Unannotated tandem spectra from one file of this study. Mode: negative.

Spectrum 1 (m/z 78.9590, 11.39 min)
> 50 %	78.9590

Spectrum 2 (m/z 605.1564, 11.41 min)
> 50 %	186.0173; 88.0403
10–50 %	156.9908

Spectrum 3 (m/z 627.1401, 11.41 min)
> 50 %	489.3567
≤ 10 %	471.3473; 445.3685

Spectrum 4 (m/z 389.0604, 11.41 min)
> 50 %	141.0170; 142.9752
10–50 %	156.9908
≤ 10 %	339.2017; 143.0212

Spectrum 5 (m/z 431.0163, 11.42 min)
> 50 %	266.9970; 356.9927
10–50 %	338.9821
≤ 10 %	269.0125; 328.9978; 313.0026; 357.1039; 270.9919

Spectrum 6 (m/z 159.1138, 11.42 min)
> 50 %	155.9469
10–50 %	156.0666; 156.9442; 112.0767
≤ 10 %	110.0609

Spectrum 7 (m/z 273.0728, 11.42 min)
> 50 %	255.1138; 255.2329
10–50 %	254.9066; 172.9579; 240.0903; 212.1081; 154.9474
≤ 10 %	226.0748; 194.9397

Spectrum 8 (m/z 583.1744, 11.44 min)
> 50 %	236.0652; 326.0427; 316.0520
10–50 %	304.0531; 348.0253; 225.0314; 167.0436; 181.9892; 193.0593; 350.0413; 469.2848
≤ 10 %	219.0384; 294.0707; 450.7800; 370.8675; 117.9964; 128.0353; 272.0611; 110.0809; 156.9017; 247.0314; 199.0160

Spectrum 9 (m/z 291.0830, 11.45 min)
> 50 %	124.0073
≤ 10 %	118.0508; 265.0471

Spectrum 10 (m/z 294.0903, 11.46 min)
> 50 %	96.9600
10–50 %	198.9545; 270.9384; 271.0241; 216.9651
≤ 10 %	271.2287; 187.2063; 90.0129; 115.0815

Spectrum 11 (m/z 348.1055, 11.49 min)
> 50 %	126.9049
10–50 %	312.9479; 276.9315
≤ 10 %	258.9207

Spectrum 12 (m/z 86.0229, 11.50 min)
> 50 %	84.9512
10–50 %	85.0295
